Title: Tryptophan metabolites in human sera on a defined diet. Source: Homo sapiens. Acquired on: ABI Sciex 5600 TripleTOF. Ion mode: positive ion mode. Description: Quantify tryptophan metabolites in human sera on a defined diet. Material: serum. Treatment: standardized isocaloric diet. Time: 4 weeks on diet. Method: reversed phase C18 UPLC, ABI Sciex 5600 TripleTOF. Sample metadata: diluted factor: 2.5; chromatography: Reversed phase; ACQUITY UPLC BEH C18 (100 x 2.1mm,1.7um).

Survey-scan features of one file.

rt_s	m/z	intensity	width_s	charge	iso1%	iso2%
152	465.500	2.4e2	9	-	-	-
152	128.962	2.3e2	60	-	-	-
152	253.206	2.2e2	21	-	-	-
152	167.934	2.0e2	9	-	-	-
152	144.079	2.0e2	37	-	-	-
152	122.107	1.7e2	9	-	-	-
152	282.310	1.7e2	25	-	-	-
152	341.134	1.7e2	18	-	-	-
152	171.015	1.4e2	16	-	-	-
152	180.083	1.3e2	11	-	-	-
152	130.083	1.3e2	16	-	-	-
152	161.027	1.3e2	48	-	-	-
152	249.081	1.2e2	14	-	-	-
152	131.980	1.2e2	25	-	-	-
152	169.211	1.2e2	14	-	-	-
152	127.159	1.2e2	25	-	-	-
152	101.973	1.1e2	39	-	-	-
152	154.102	1.1e2	18	-	-	-
152	111.090	1.0e2	23	-	-	-
152	395.377	9.6e1	23	-	-	-
152	95.056	8.8e1	25	-	-	-
152	110.018	8.7e1	80	-	-	-
152	199.130	7.8e1	30	-	-	-
152	212.904	7.5e1	16	-	-	-
152	143.096	7.4e1	18	-	-	-
152	369.357	7.3e1	37	-	-	-
152	135.007	7.2e1	23	-	-	-
152	125.072	7.1e1	28	-	-	-
152	135.057	6.8e1	32	-	-	-
152	197.983	6.3e1	21	-	-	-
152	170.134	6.3e1	30	-	-	-
152	125.108	6.2e1	18	-	-	-
152	108.089	6.1e1	46	-	-	-
152	82.020	4.2e1	32	-	-	-
152	141.995	4.1e1	28	-	-	-
152	129.028	3.5e1	18	-	-	-
154	153.068	1.1e2	25	-	-	-
154	191.954	8.4e1	32	-	-	-
154	104.079	6.4e1	60	-	-	-
154	256.290	4.6e1	34	-	-	-
154	119.098	4.5e1	16	-	-	-
154	81.039	3.9e1	18	-	-	-
154	184.903	3.4e1	34	-	-	-
157	97.975	3.3e2	41	-	-	-
157	236.964	2.5e2	32	-	-	-
157	371.361	1.3e2	28	-	-	-
157	172.994	1.2e2	14	-	-	-
157	262.884	1.2e2	18	-	-	-
157	293.889	1.0e2	23	-	-	-
157	138.067	9.9e1	25	-	-	-
157	215.110	9.4e1	14	-	-	-
157	135.938	8.9e1	14	-	-	-
157	98.068	8.8e1	30	-	-	-
157	200.110	8.5e1	14	-	-	-
157	115.061	7.8e1	25	-	-	-
157	100.048	7.2e1	16	-	-	-
157	107.094	5.8e1	30	-	-	-
157	99.088	5.2e1	14	-	-	-
157	181.950	4.3e1	14	-	-	-
159	145.943	4.7e2	30	-	-	-
159	217.128	4.1e2	18	-	-	-
159	195.931	4.0e2	30	-	-	-
159	186.975	3.0e2	28	-	-	-
159	371.144	2.2e2	51	-	-	-
159	156.980	2.1e2	32	-	-	-
159	354.361	1.2e2	25	-	-	-
159	155.095	1.2e2	28	-	-	-
159	274.042	1.0e2	23	-	-	-
159	173.146	9.5e1	16	-	-	-
159	302.044	9.4e1	14	-	-	-
159	141.082	9.1e1	14	-	-	-
159	125.996	8.9e1	28	-	-	-
159	163.956	6.1e1	23	-	-	-
159	166.067	5.4e1	14	-	-	-
159	137.144	4.8e1	34	-	-	-
159	235.126	4.4e1	14	-	-	-
159	131.093	4.3e1	18	-	-	-
159	121.111	3.8e1	18	-	-	-
161	185.099	4.5e2	21	-	-	-
161	115.973	3.0e2	44	-	-	-
161	220.135	2.0e2	62	-	-	-
161	149.073	2.0e2	11	-	-	-
161	190.952	2.0e2	67	-	-	-
161	239.190	1.6e2	18	-	-	-
161	234.114	1.5e2	18	-	-	-
161	156.117	1.4e2	34	-	-	-
161	279.189	1.3e2	30	-	-	-
161	372.143	1.2e2	18	-	-	-
161	128.080	1.2e2	25	-	-	-
161	130.098	1.1e2	25	-	-	-
161	103.965	9.7e1	30	-	-	-
161	218.127	9.6e1	18	-	-	-
161	202.972	9.2e1	39	-	-	-
161	197.145	9.2e1	18	-	-	-
161	197.928	8.1e1	21	-	-	-
161	148.108	7.9e1	21	-	-	-
161	115.950	7.8e1	46	-	-	-
161	221.175	7.5e1	16	-	-	-
161	230.123	7.3e1	32	-	-	-
161	250.068	7.1e1	21	-	-	-
161	221.137	7.0e1	23	-	-	-
161	91.514	3.4e1	18	-	-	-
163	167.087	1.8e2	23	-	-	-
163	163.126	7.3e1	18	-	-	-
166	122.069	1.6e2	14	-	-	-
166	182.099	1.3e2	41	-	-	-
166	271.293	1.3e2	18	-	-	-
166	142.977	1.1e2	37	-	-	-
166	200.094	9.7e1	46	-	-	-
166	113.044	8.7e1	51	-	-	-
166	239.113	8.2e1	37	-	-	-
166	142.099	7.2e1	21	-	-	-
166	123.091	6.2e1	23	-	-	-
166	130.135	5.5e1	14	-	-	-
173	157.098	8.1e1	21	-	-	-
173	186.168	5.1e1	21	-	-	-
175	136.074	3.9e2	39	-	-	-
175	195.139	2.8e2	18	-	-	-
175	465.500	2.5e2	14	-	-	-
175	203.073	2.4e2	60	-	-	-
175	369.393	2.4e2	37	-	-	-
175	100.120	2.4e2	11	-	-	-
175	234.119	2.3e2	14	-	-	-
175	384.346	2.2e2	14	-	-	-
175	351.342	2.2e2	11	-	-	-
175	187.078	2.1e2	51	-	-	-
175	335.163	2.1e2	41	-	-	-
175	225.097	2.0e2	11	-	-	-
175	145.968	1.8e2	37	-	-	-
175	172.113	1.7e2	14	-	-	-
175	147.126	1.6e2	14	-	-	-
175	116.080	1.6e2	30	-	-	-
175	135.957	1.4e2	14	-	-	-
175	139.124	1.3e2	11	-	-	-
175	181.114	1.2e2	32	-	-	-
175	274.122	1.2e2	23	-	-	-
175	131.980	1.0e2	14	-	-	-
175	158.132	1.0e2	76	-	-	-
175	113.142	9.6e1	23	-	-	-
175	175.055	8.9e1	25	-	-	-
175	130.019	8.7e1	23	-	-	-
175	101.948	8.6e1	30	-	-	-
175	139.051	7.9e1	41	-	-	-
175	104.017	5.5e1	37	-	-	-
175	133.079	5.2e1	16	-	-	-
175	151.090	4.4e1	25	-	-	-
177	145.943	4.7e2	14	-	-	-
180	179.124	1.6e2	16	-	-	-
180	151.126	1.6e2	16	-	-	-
180	179.088	1.5e2	14	-	-	-
180	171.014	1.4e2	16	-	-	-
180	275.919	1.4e2	34	-	-	-
180	113.117	1.3e2	41	-	-	-
180	95.093	1.3e2	16	-	-	-
180	153.069	1.2e2	9	-	-	-
180	174.131	1.0e2	16	-	-	-
180	117.971	7.6e1	11	-	-	-
180	171.165	7.4e1	30	-	-	-
180	226.284	6.6e1	25	-	-	-
182	160.110	5.7e2	9	1	12	-
182	143.086	5.2e2	16	-	-	-
182	91.061	4.0e2	11	-	-	-
182	130.171	1.6e2	21	-	-	-
184	181.066	2.3e2	7	-	-	-
184	113.069	1.6e2	16	-	-	-
184	207.195	6.6e1	18	-	-	-
184	219.129	4.2e1	16	-	-	-
189	128.080	1.1e2	78	-	-	-
189	139.015	6.3e1	25	-	-	-
189	131.129	6.3e1	39	-	-	-
189	158.017	4.7e1	57	-	-	-
189	258.128	4.6e1	16	-	-	-
191	175.992	1.6e2	7	-	-	-
191	184.114	1.0e2	16	-	-	-
191	148.946	9.0e1	23	-	-	-
193	225.097	5.7e2	18	-	-	-
193	167.087	3.2e2	21	-	-	-
193	149.073	2.8e2	11	-	-	-
193	152.084	2.1e2	21	-	-	-
193	53.016	2.0e2	18	-	-	-
193	121.076	1.9e2	14	-	-	-
193	87.950	6.5e1	21	-	-	-
193	218.950	5.4e1	28	-	-	-
193	85.947	5.0e1	25	-	-	-
196	137.072	5.5e2	9	-	-	-
196	109.074	2.9e2	16	-	-	-
196	173.097	2.1e2	11	-	-	-
196	121.039	1.6e2	9	-	-	-
196	111.053	1.6e2	23	-	-	-
196	93.076	1.0e2	18	-	-	-
196	156.083	7.9e1	16	-	-	-
198	247.199	5.1e2	16	-	-	-
198	172.150	4.3e1	30	-	-	-
200	335.163	2.9e2	21	-	-	-
200	158.096	1.6e2	32	-	-	-
200	235.125	1.1e2	9	-	-	-
200	97.072	1.0e2	16	-	-	-
200	215.994	7.9e1	14	-	-	-
200	138.068	6.4e1	21	-	-	-
200	56.015	5.4e1	16	-	-	-
203	139.088	3.1e2	14	-	-	-
203	157.098	2.2e2	9	-	-	-
203	197.147	1.6e2	14	-	-	-
203	123.092	1.1e2	18	-	-	-
203	163.127	5.8e1	32	-	-	-
203	282.308	5.7e1	37	-	-	-
203	201.977	5.5e1	21	-	-	-
203	142.952	4.3e1	25	-	-	-
205	210.945	6.0e2	14	-	-	-
205	177.965	4.0e2	16	-	-	-
205	136.934	2.8e2	14	-	-	-
205	220.134	2.7e2	16	-	-	-
205	212.995	2.0e2	16	-	-	-
205	235.193	1.9e2	18	-	-	-
205	198.096	1.8e2	12	-	-	-
205	170.098	1.7e2	14	-	-	-
205	203.112	1.6e2	16	-	-	-
205	270.920	1.6e2	25	-	-	-
205	161.986	1.6e2	16	-	-	-
205	275.919	1.4e2	18	-	-	-
205	193.939	1.2e2	30	-	-	-
205	227.962	1.2e2	12	-	-	-
205	309.875	1.1e2	21	-	-	-
205	232.929	1.1e2	14	-	-	-
205	153.105	7.9e1	16	-	-	-
205	202.972	7.5e1	34	-	-	-
205	372.143	7.5e1	23	-	-	-
205	268.997	7.4e1	28	-	-	-
205	83.056	7.1e1	16	-	-	-
205	288.933	7.0e1	18	-	-	-
205	202.128	6.6e1	37	-	-	-
205	325.944	3.7e1	14	-	-	-
205	145.144	3.7e1	18	-	-	-
207	158.133	4.6e2	9	-	-	-
207	101.067	1.6e2	16	-	-	-
207	327.115	8.4e1	16	-	-	-
207	219.127	6.3e1	28	-	-	-
207	186.130	6.2e1	51	-	-	-
207	257.205	3.9e1	14	-	-	-
209	174.091	1.3e2	14	-	-	-
209	225.983	6.4e1	34	-	-	-
209	171.097	5.2e1	34	-	-	-
212	317.020	7.0e1	9	-	-	-
214	335.159	1.2e2	21	-	-	-
214	322.905	9.1e1	25	-	-	-
214	392.330	7.6e1	9	-	-	-
214	163.955	5.2e1	23	-	-	-
214	182.134	5.0e1	18	-	-	-
216	241.279	1.1e2	21	-	-	-
216	258.911	1.1e2	14	-	-	-
216	175.993	1.1e2	9	-	-	-
216	170.135	8.6e1	55	-	-	-
216	171.128	7.1e1	18	-	-	-
216	111.972	5.2e1	23	-	-	-
216	140.086	4.1e1	14	-	-	-
219	234.115	1.7e2	28	-	-	-
219	174.128	1.2e2	14	-	-	-
219	211.161	1.1e2	23	-	-	-
219	172.008	1.0e2	41	-	-	-
219	198.134	9.9e1	28	-	-	-
219	143.094	9.0e1	14	-	-	-
219	213.941	8.2e1	14	-	-	-
219	116.983	7.9e1	14	-	-	-
219	140.082	7.8e1	16	-	-	-
219	118.950	7.7e1	16	-	-	-
219	131.941	7.3e1	11	-	-	-
219	351.341	7.0e1	39	-	-	-
219	168.079	7.0e1	18	-	-	-
219	202.126	6.8e1	51	-	-	-
219	137.143	6.6e1	23	-	-	-
219	194.099	6.5e1	9	-	-	-
219	229.167	5.3e1	37	-	-	-
219	158.168	4.5e1	25	-	-	-
223	261.162	2.8e2	23	-	-	-
223	123.064	2.1e2	28	-	-	-
223	150.141	7.9e1	25	-	-	-
223	115.062	6.9e1	48	-	-	-
226	166.102	3.4e2	18	-	-	-
226	132.113	1.4e2	11	-	-	-
226	107.057	1.1e2	11	-	-	-
226	155.122	7.5e1	46	-	-	-
226	111.125	6.0e1	28	-	-	-
226	97.072	5.2e1	14	-	-	-
228	195.140	2.5e2	21	-	-	-
228	335.164	1.9e2	21	-	-	-
228	145.967	1.6e2	16	-	-	-
228	101.973	1.3e2	18	-	-	-
228	138.071	1.2e2	16	-	-	-
228	130.020	1.1e2	28	-	-	-
228	275.918	9.5e1	14	-	-	-
228	135.957	9.1e1	44	-	-	-
228	180.083	8.4e1	28	-	-	-
228	175.132	8.3e1	18	-	-	-
228	109.036	6.5e1	18	-	-	-
230	163.090	4.6e2	21	-	-	-
230	135.091	3.5e2	9	-	-	-
230	195.121	3.1e2	16	-	-	-
230	210.945	2.9e2	25	-	-	-
230	153.105	2.5e2	18	-	-	-
230	177.107	1.9e2	16	-	-	-
230	143.120	1.6e2	14	-	-	-
230	125.105	1.4e2	14	-	-	-
230	107.094	9.1e1	14	-	-	-
230	197.933	8.4e1	25	-	-	-
230	132.975	5.4e1	18	-	-	-
230	82.020	4.6e1	69	-	-	-
232	213.132	5.2e2	14	-	-	-
232	271.145	2.6e2	14	-	-	-
232	149.106	2.5e2	21	-	-	-
232	148.947	1.6e2	9	-	-	-
232	142.976	1.6e2	14	-	-	-
232	258.124	1.5e2	55	-	-	-
232	172.994	1.5e2	14	-	-	-
232	153.069	1.4e2	28	-	-	-
232	214.133	1.3e2	28	-	-	-
232	96.051	1.3e2	14	-	-	-
232	221.176	1.1e2	23	-	-	-
232	230.127	8.5e1	25	-	-	-
232	113.044	8.0e1	14	-	-	-
232	200.094	8.0e1	21	-	-	-
232	281.082	6.3e1	11	-	-	-
232	120.094	6.2e1	21	-	-	-
235	61.043	3.3e2	30	-	-	-
235	139.089	1.9e2	11	-	-	-
235	109.073	1.2e2	14	-	-	-
235	197.102	9.0e1	39	-	-	-
235	193.940	8.9e1	37	-	-	-
235	146.072	7.8e1	23	-	-	-
235	56.015	4.7e1	21	-	-	-
235	100.940	4.5e1	23	-	-	-
235	142.951	3.9e1	32	-	-	-
237	143.973	5.9e2	9	-	-	-
237	236.968	5.8e2	7	-	-	-
237	465.498	5.3e2	16	-	-	-
237	118.096	4.8e2	67	-	-	-
237	391.329	4.4e2	18	-	-	-
237	84.966	4.3e2	9	-	-	-
237	140.106	4.2e2	16	-	-	-
237	83.057	4.1e2	14	-	-	-
237	114.981	4.0e2	18	-	-	-
237	141.971	4.0e2	9	-	-	-
237	145.063	3.7e2	9	-	-	-
237	282.310	3.7e2	11	-	-	-
237	231.196	3.4e2	21	-	-	-
237	159.977	3.4e2	14	-	-	-
237	339.307	3.3e2	11	-	-	-
237	241.277	3.1e2	11	-	-	-
237	115.097	2.9e2	23	-	-	-
237	118.948	2.7e2	11	-	-	-
237	141.176	2.6e2	23	-	-	-
237	120.089	2.4e2	16	-	-	-
237	187.078	2.4e2	32	-	-	-
237	177.966	2.4e2	23	-	-	-
237	93.077	2.1e2	9	-	-	-
237	90.955	2.1e2	11	-	-	-
237	223.083	2.0e2	14	-	-	-
237	196.116	1.9e2	16	-	-	-
237	100.083	1.8e2	16	-	-	-
237	172.149	1.8e2	11	-	-	-
237	162.128	1.7e2	9	-	-	-
237	159.129	1.7e2	16	-	-	-
237	144.078	1.6e2	16	-	-	-
237	102.099	1.3e2	39	-	-	-
237	141.081	1.1e2	14	-	-	-
237	227.163	1.0e2	21	-	-	-
237	167.050	5.7e1	16	-	-	-
237	135.056	5.2e1	39	-	-	-
239	263.168	3.6e2	9	-	-	-
239	167.086	1.6e2	32	-	-	-
239	354.355	3.9e1	41	-	-	-
239	84.087	2.6e1	23	-	-	-
244	234.004	8.2e1	53	-	-	-
246	125.072	3.5e2	9	-	-	-
246	81.075	2.9e2	21	-	-	-
246	166.102	2.6e2	9	-	-	-
246	79.059	2.3e2	18	-	-	-
246	256.050	2.0e2	9	-	-	-
246	182.098	2.0e2	9	-	-	-
246	235.194	1.6e2	21	-	-	-
246	77.044	1.0e2	16	-	-	-
246	134.083	1.0e2	7	-	-	-
246	148.111	8.5e1	12	-	-	-
246	151.937	7.3e1	14	-	-	-
249	137.073	5.4e2	9	-	-	-
249	109.074	2.7e2	9	-	-	-
249	87.050	2.3e2	18	-	-	-
249	127.086	2.1e2	14	-	-	-
249	111.053	1.5e2	18	-	-	-
249	190.126	1.0e2	14	-	-	-
249	171.096	9.6e1	48	-	-	-
249	166.065	7.4e1	25	-	-	-
251	123.067	1.6e2	12	-	-	-
251	358.239	1.3e2	41	-	-	-
251	384.343	1.3e2	9	-	-	-
251	383.337	1.3e2	30	-	-	-
251	261.157	1.1e2	18	-	-	-
251	171.165	1.0e2	25	-	-	-
251	163.957	9.1e1	11	-	-	-
251	147.078	5.8e1	18	-	-	-
251	303.913	4.5e1	23	-	-	-
